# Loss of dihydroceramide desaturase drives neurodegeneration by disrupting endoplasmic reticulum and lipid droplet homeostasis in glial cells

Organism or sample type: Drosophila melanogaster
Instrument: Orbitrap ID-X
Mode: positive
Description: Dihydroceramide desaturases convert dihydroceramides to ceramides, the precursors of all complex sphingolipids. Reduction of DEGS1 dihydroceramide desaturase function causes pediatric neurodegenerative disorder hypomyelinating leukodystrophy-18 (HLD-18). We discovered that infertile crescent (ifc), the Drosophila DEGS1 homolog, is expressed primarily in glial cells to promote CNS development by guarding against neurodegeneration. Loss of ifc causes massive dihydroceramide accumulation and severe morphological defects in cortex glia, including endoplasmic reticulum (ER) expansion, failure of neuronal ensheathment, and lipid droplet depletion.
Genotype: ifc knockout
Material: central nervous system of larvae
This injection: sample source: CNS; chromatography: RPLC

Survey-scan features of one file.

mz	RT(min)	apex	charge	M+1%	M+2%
424.785	1.32	4.2e5	-	-	-
548.611	1.32	4.1e5	-	-	-
264.899	1.32	3.9e5	-	-	-
440.725	1.32	3.6e5	-	-	-
324.808	1.32	3.3e5	-	-	-
302.829	1.33	9.0e5	-	-	-
216.196	1.33	8.4e5	1	13	-
304.826	1.33	5.6e5	-	-	-
214.006	1.33	4.2e5	-	-	-
382.767	1.33	4.1e5	-	-	-
450.754	1.33	3.9e5	-	-	-
360.238	1.33	3.7e5	1	18	-
576.700	1.33	3.6e5	-	-	-
508.713	1.33	3.6e5	-	-	-
246.868	1.33	3.4e5	-	-	-
264.852	1.33	3.3e5	-	-	-
266.850	1.33	3.3e5	-	-	-
394.793	1.33	3.2e5	-	-	-
462.780	1.33	3.2e5	-	-	-
244.871	1.33	1.1e6	-	-	-
402.824	1.33	9.0e5	-	-	-
206.894	1.33	6.4e5	-	-	-
392.796	1.33	6.2e5	-	-	-
528.770	1.33	6.0e5	-	-	-
460.783	1.33	5.7e5	-	-	-
596.758	1.33	5.6e5	-	-	-
518.742	1.33	4.7e5	-	-	-
526.773	1.33	4.6e5	-	-	-
390.799	1.33	4.5e5	-	-	-
208.891	1.33	4.3e5	-	-	-
586.729	1.33	4.2e5	-	-	-
458.786	1.33	4.2e5	-	-	-
654.717	1.33	3.5e5	-	-	-
242.001	1.33	3.5e5	-	-	-
332.840	1.33	3.4e5	-	-	-
516.745	1.33	3.2e5	-	-	-
216.923	1.34	4.5e6	1	2	33
400.827	1.34	9.3e5	-	-	-
538.799	1.34	7.7e5	-	-	-
536.802	1.34	7.6e5	-	-	-
342.869	1.34	7.5e5	-	-	-
604.790	1.34	7.0e5	-	-	-
468.815	1.34	6.6e5	-	-	-
470.812	1.34	6.4e5	-	-	-
344.866	1.34	4.9e5	-	-	-
664.745	1.34	4.3e5	-	-	-
594.761	1.34	4.2e5	-	-	-
662.748	1.34	3.8e5	-	-	-
506.791	1.34	3.3e5	-	-	-
334.837	1.34	3.2e5	-	-	-
404.821	1.34	3.2e5	-	-	-
410.856	1.35	1.5e6	-	-	-
352.898	1.35	1.5e6	1	4	34
546.831	1.35	1.1e6	1	7	61
478.844	1.35	1.0e6	-	-	-
412.853	1.35	9.8e5	-	-	-
480.841	1.35	7.1e5	-	-	-
682.806	1.35	6.1e5	-	-	-
606.787	1.35	6.1e5	-	-	-
616.816	1.35	5.6e5	-	-	-
672.777	1.35	4.9e5	-	-	-
674.774	1.35	4.6e5	-	-	-
742.762	1.35	3.6e5	-	-	-
740.764	1.35	3.6e5	-	-	-
438.804	1.35	3.4e5	-	-	-
732.733	1.35	3.3e5	-	-	-
226.951	1.35	6.8e6	1	3	1
272.186	1.35	2.3e6	1	14	-
420.885	1.35	2.2e6	1	6	32
219.083	1.35	1.9e6	-	-	-
488.872	1.35	1.6e6	1	7	32
556.860	1.35	1.3e6	1	8	30
498.901	1.35	1.2e6	1	7	-
624.847	1.35	9.7e5	1	8	33
614.818	1.35	9.4e5	-	-	-
312.858	1.35	8.5e5	-	-	-
254.899	1.35	7.0e5	-	-	-
692.835	1.35	6.5e5	-	-	-
750.793	1.35	4.8e5	-	-	-
569.314	1.35	4.7e5	1	32	-
684.803	1.35	4.0e5	-	-	-
232.917	1.35	4.0e5	-	-	-
516.820	1.35	3.9e5	-	-	-
574.779	1.35	3.7e5	-	-	-
448.833	1.35	3.6e5	-	-	-
584.808	1.35	3.5e5	-	-	-
300.905	1.35	3.3e5	-	-	-
430.914	1.36	2.2e6	1	6	-
362.926	1.36	1.5e6	-	-	-
566.889	1.36	9.4e5	1	10	-
322.887	1.36	6.6e5	-	-	-
634.876	1.36	6.6e5	-	-	-
760.822	1.36	4.0e5	-	-	-
702.863	1.36	3.8e5	-	-	-
613.341	1.36	3.5e5	1	30	-
525.288	1.37	5.7e5	1	28	-
275.110	1.37	3.3e5	-	-	-
316.212	1.38	1.1e7	1	18	1
481.262	1.38	5.9e5	1	21	-
437.236	1.38	5.4e5	1	23	-
564.359	1.38	4.2e5	1	23	-
393.210	1.39	5.9e5	1	19	-
476.307	1.39	5.4e5	1	25	-
520.333	1.39	5.0e5	1	33	-
305.157	1.39	4.3e6	1	14	1
349.183	1.39	9.8e5	1	14	-
432.280	1.39	4.7e5	1	24	-
388.254	1.39	3.7e5	1	19	-
217.105	1.40	2.4e7	1	9	1
261.131	1.40	2.0e7	1	10	1
300.202	1.40	4.8e5	1	12	-
344.228	1.40	3.4e5	1	17	-
409.183	1.40	3.4e5	1	17	8
239.149	1.40	3.8e6	1	10	-
283.175	1.40	8.7e5	1	14	-
287.127	1.40	6.1e5	1	12	-
321.131	1.41	1.2e6	1	12	7
365.157	1.41	4.8e5	1	15	7
233.079	1.42	4.0e6	1	8	7
277.105	1.42	3.9e6	1	11	7
284.207	1.42	5.8e5	1	14	-
240.181	1.42	3.5e5	1	12	-
384.772	1.46	6.5e5	2	50	-
782.552	1.50	3.5e5	1	46	-
330.228	1.51	1.5e6	1	18	-
228.232	1.51	6.7e5	-	-	-
348.210	1.51	4.7e5	1	19	6
305.136	1.51	3.5e5	1	14	-
391.780	1.51	1.0e6	2	45	-
215.125	1.53	3.9e6	1	10	-
526.361	1.53	1.3e6	2	64	-
231.099	1.53	1.1e6	1	11	7
555.364	1.53	4.0e5	1	33	6
599.390	1.53	4.0e6	1	35	7
300.199	1.53	5.3e5	2	33	-
289.162	1.53	4.3e5	1	13	-
316.238	1.61	3.2e5	1	20	-
223.090	1.61	9.9e5	1	12	5
327.073	1.61	6.9e5	1	16	9
613.406	1.62	1.4e6	1	34	7
419.775	1.62	5.2e5	2	50	-
273.167	1.63	1.6e6	1	13	-
414.249	1.63	3.2e5	1	23	-
251.185	1.63	5.3e5	1	12	-
334.238	1.64	7.3e5	1	21	3
441.788	1.64	3.3e6	2	55	-
533.369	1.64	6.7e5	2	65	-
882.568	1.65	1.6e6	1	48	15
331.209	1.68	6.4e5	1	16	-
309.227	1.68	3.7e5	1	16	-
430.243	1.69	1.0e7	1	24	4
292.212	1.74	3.4e5	1	16	-
273.102	1.77	6.9e5	1	19	2
228.196	1.87	3.9e5	1	14	-
205.079	1.87	1.1e7	1	12	5
471.073	1.88	2.8e6	1	23	51
267.001	1.88	5.5e5	1	12	41
308.028	1.89	7.3e5	1	13	42
636.432	1.91	5.4e5	1	35	8
592.405	1.92	1.3e6	1	34	6
448.796	1.92	4.2e5	2	54	-
620.437	1.92	3.2e5	1	35	-
548.379	1.94	1.9e6	1	30	5
576.411	1.94	6.8e5	1	33	-
504.353	1.95	2.0e6	1	29	5
532.384	1.95	1.3e6	1	31	-
488.358	1.97	1.5e6	1	28	5
460.327	1.97	9.7e5	1	27	4
444.332	1.98	4.1e5	1	26	-
460.269	1.99	8.3e5	1	27	4
713.422	2.00	2.0e6	1	40	9
583.377	2.03	1.4e6	2	72	-
296.118	2.04	1.0e6	1	22	2
219.095	2.04	5.9e5	1	13	5
246.243	2.06	8.7e5	1	16	-
299.121	2.07	5.4e5	1	18	-
281.111	2.07	4.8e5	1	17	-
228.232	2.07	3.7e5	1	15	-
460.269	2.17	4.9e7	1	30	5
415.211	2.17	2.2e7	1	27	4
488.301	2.17	4.1e6	1	30	5
432.238	2.17	3.6e6	1	26	4
516.332	2.17	3.0e6	1	33	6
458.254	2.17	1.7e6	1	24	14
459.249	2.17	9.1e5	1	25	-
346.222	2.17	6.0e5	1	19	-
473.264	2.17	4.4e5	1	27	6
281.138	2.17	4.1e5	1	17	-
502.316	2.17	9.3e6	1	33	6
270.316	2.18	1.0e6	1	19	-
250.119	2.23	5.6e5	1	13	-
551.298	2.26	6.3e5	1	26	6
612.351	2.28	6.9e5	1	32	6
656.377	2.29	3.5e6	1	32	7
595.324	2.29	2.6e6	1	32	7
684.408	2.29	9.3e5	1	36	8
640.382	2.29	6.8e5	1	37	8
700.403	2.29	4.3e6	1	34	8
744.429	2.29	3.5e6	1	39	10
639.350	2.29	3.5e6	1	33	7
788.456	2.29	1.9e6	1	39	10
683.377	2.29	1.8e6	1	36	8
727.403	2.29	8.7e5	1	36	9
728.435	2.29	7.1e5	1	37	11
832.482	2.30	7.2e5	1	44	12
772.461	2.30	4.4e5	1	42	11
432.251	2.33	8.6e5	1	23	-
387.193	2.33	4.7e5	1	20	-
460.269	2.38	3.7e6	1	29	5
415.212	2.38	2.4e6	1	27	4
502.316	2.38	5.3e5	1	32	5
304.300	2.43	1.4e6	1	23	2
996.600	2.61	5.0e5	1	59	20
498.804	2.62	9.2e5	2	55	-
245.111	2.62	5.8e5	1	16	5
298.347	2.83	1.9e6	1	20	2
437.374	2.90	4.1e5	1	30	4
478.236	2.91	6.8e5	1	29	31
433.178	2.91	4.0e5	1	28	37
520.283	2.91	3.8e5	1	33	33
517.353	3.03	5.4e5	2	56	-
495.340	3.07	9.1e5	2	54	-
972.646	3.07	7.5e5	1	55	18
722.469	3.07	5.7e5	1	38	11
398.327	3.07	3.9e5	1	25	4
678.442	3.09	9.0e5	1	39	9
473.327	3.11	1.1e6	2	53	-
928.620	3.11	1.7e6	1	49	16
634.416	3.13	1.4e6	1	37	7
567.364	3.13	4.3e5	1	31	7
912.625	3.15	3.4e5	1	55	16
884.594	3.15	4.0e6	1	50	15
590.390	3.16	2.1e6	1	34	7
451.314	3.16	7.3e5	2	51	-
618.421	3.16	6.8e5	1	33	7
840.568	3.20	9.0e6	1	47	14
546.364	3.20	2.8e6	1	32	6
574.395	3.20	1.0e6	1	33	6
868.599	3.20	7.8e5	1	52	14
530.369	3.22	2.0e6	1	28	6
502.338	3.23	2.5e6	1	29	5
507.293	3.23	3.4e5	1	28	6
796.541	3.24	1.6e7	1	45	12
824.573	3.24	1.6e6	1	45	13
458.311	3.26	1.4e6	1	27	4
486.343	3.28	2.6e6	1	29	5
752.515	3.28	2.7e7	1	44	11
780.547	3.28	3.0e6	1	44	12
773.445	3.28	4.9e5	1	38	11
414.285	3.29	6.2e5	1	24	-
442.316	3.30	2.4e6	1	26	4
398.290	3.33	1.2e6	1	21	-
729.418	3.33	7.0e5	1	40	10
708.489	3.33	4.2e7	1	41	10
713.444	3.33	5.2e5	1	44	9
736.520	3.34	4.1e6	1	43	11
332.331	3.35	9.2e5	1	24	-
664.463	3.38	6.1e7	1	39	9
669.418	3.38	8.5e5	1	38	11
734.541	3.38	3.3e5	-	-	-
692.494	3.39	7.2e6	1	39	9
685.392	3.39	1.1e6	1	38	6
726.845	3.43	4.5e5	-	-	-
620.437	3.44	8.3e7	1	36	8
603.411	3.44	4.1e5	1	35	-
648.468	3.45	9.6e6	1	39	8
641.366	3.45	1.3e6	1	39	7
625.392	3.45	9.6e5	1	38	9
690.515	3.45	3.5e5	-	-	-
604.442	3.49	1.7e7	1	34	7
597.340	3.49	1.7e6	1	34	6
559.384	3.49	8.8e5	-	-	-
646.489	3.49	5.0e5	1	43	-
576.410	3.49	1.0e8	1	34	7
581.366	3.49	1.2e6	1	38	7
748.827	3.53	4.2e5	-	-	-
553.314	3.54	1.5e6	1	30	6
532.384	3.55	1.0e8	1	31	6
560.416	3.55	2.4e7	-	-	-
515.358	3.55	2.2e6	1	31	5
537.340	3.55	1.6e6	1	30	-
562.422	3.55	1.5e6	1	16	-
602.463	3.55	6.5e5	1	43	-
561.419	3.57	8.1e6	-	-	-
588.447	3.57	3.3e5	-	-	-
488.358	3.62	8.8e7	1	29	5
471.332	3.62	4.8e6	1	27	4
572.452	3.62	3.7e5	1	43	-
516.389	3.62	3.5e7	1	30	5
493.314	3.62	2.6e6	1	30	6
558.437	3.62	1.4e6	1	38	-
509.288	3.62	8.7e5	1	27	9
544.421	3.62	6.8e5	1	31	-
550.881	3.63	6.9e5	-	-	-
428.309	3.66	2.4e6	1	13	2
444.332	3.67	5.8e7	1	27	4
472.363	3.68	4.3e7	1	29	5
427.305	3.68	9.0e6	-	-	-
514.410	3.68	1.6e6	1	35	6
528.426	3.68	5.8e5	1	35	-
315.180	3.68	5.5e5	1	15	-
449.287	3.68	1.4e6	1	26	4
500.395	3.68	8.0e5	1	35	5
465.261	3.68	3.7e5	1	34	10
400.306	3.72	2.1e7	1	24	3
383.279	3.72	7.7e6	1	24	3
484.400	3.72	6.0e5	1	31	6
457.372	3.72	3.2e5	1	16	-
271.154	3.73	1.3e6	1	15	-
428.337	3.73	2.7e7	1	28	4
405.261	3.73	9.9e5	1	22	-
470.384	3.74	2.0e6	1	28	-
456.368	3.74	1.1e6	-	-	-
418.353	3.74	1.1e6	1	24	3
355.284	3.74	4.7e5	-	-	-
384.311	3.77	8.2e6	1	23	3
356.280	3.77	4.8e6	1	22	2
227.128	3.77	8.3e5	1	14	-
382.295	3.77	3.3e5	1	27	12
412.342	3.78	4.0e5	1	28	-
426.358	3.79	6.4e5	1	26	-
640.393	3.82	5.6e5	2	78	-
284.331	3.91	1.0e6	1	21	3
326.378	3.91	8.4e5	1	24	3
418.353	3.97	3.4e5	1	26	-
418.353	4.14	9.6e5	1	26	3
454.293	4.55	6.3e5	1	21	3
377.236	4.86	1.0e6	1	20	5
602.351	4.92	6.4e5	1	41	8
644.398	4.92	3.8e5	1	44	9
480.309	4.96	5.3e5	1	25	4
520.355	5.14	3.3e5	1	33	7
412.379	5.20	4.1e5	1	25	-
358.368	5.60	5.2e6	1	24	3
462.379	5.60	4.6e5	1	28	5
312.363	5.79	6.6e5	1	25	3
548.301	6.02	3.4e5	1	33	7
618.379	6.03	2.6e6	1	42	9
576.332	6.03	2.0e6	1	40	8
531.274	6.03	1.0e6	1	37	8
604.363	6.03	8.4e5	1	40	10
632.395	6.03	9.8e5	1	44	10
608.392	6.65	3.3e5	-	-	-
504.390	6.71	7.3e5	1	31	5
682.363	6.93	1.2e7	1	38	9
654.332	6.94	5.7e6	1	36	8
724.410	6.94	4.2e6	1	44	10
738.426	6.94	3.5e6	1	45	10
637.305	6.94	2.5e6	1	35	7
680.348	6.94	1.5e6	1	33	-
710.395	6.94	8.9e5	1	40	9
702.494	6.97	4.8e5	1	45	14
354.337	7.53	4.1e5	1	24	3
399.395	7.53	3.4e5	1	25	-
714.605	7.57	7.1e5	1	43	12
732.616	7.58	5.6e5	-	-	-
440.410	7.73	7.2e6	1	30	5
431.384	8.16	5.7e5	1	25	-
546.400	8.23	9.4e5	1	30	6
518.369	8.23	3.4e5	1	28	-
582.207	8.37	6.9e5	1	45	24
554.176	8.37	5.3e5	1	43	25
371.101	8.37	3.6e5	1	3	17
431.384	8.71	3.8e5	1	28	4
478.410	9.18	3.8e5	1	30	5
684.461	9.27	3.6e5	2	79	-
662.447	9.41	4.1e5	2	75	-
640.434	9.55	4.5e5	2	71	-
594.845	9.63	3.6e5	-	-	-
770.668	9.64	7.2e5	1	47	14
618.421	9.69	4.6e5	2	66	-
596.408	9.85	4.2e5	2	74	-
788.678	9.98	6.6e5	1	46	-
771.671	9.98	3.8e5	1	29	7
1130.755	10.00	3.3e5	1	57	28
374.917	10.01	5.8e5	-	-	-
381.298	10.03	4.6e6	1	23	2
747.592	10.03	2.0e6	1	45	12
739.606	10.03	1.4e6	1	46	11
352.935	10.03	1.2e6	1	3	3
742.636	10.03	9.7e5	1	46	13
765.602	10.03	9.1e5	1	45	12
341.305	10.03	8.6e5	-	-	-
760.647	10.03	7.6e5	1	47	12
359.316	10.03	6.7e5	1	24	3
769.647	10.03	6.2e5	1	40	-
573.226	10.03	5.8e5	1	23	5
566.846	10.03	5.5e5	1	5	4
746.595	10.03	4.4e5	-	-	-
390.882	10.03	4.4e5	1	4	3
726.845	10.03	4.3e5	-	-	-
801.576	10.03	4.1e5	1	49	13
443.268	10.05	4.7e5	-	-	-
622.444	10.08	3.3e5	1	39	-
572.863	10.09	6.0e5	1	4	-
396.899	10.10	5.5e5	-	-	-
770.668	10.11	8.0e5	-	-	-
418.881	10.13	4.1e5	-	-	-
1086.729	10.18	3.7e5	1	64	25
1042.703	10.35	3.8e5	1	66	22
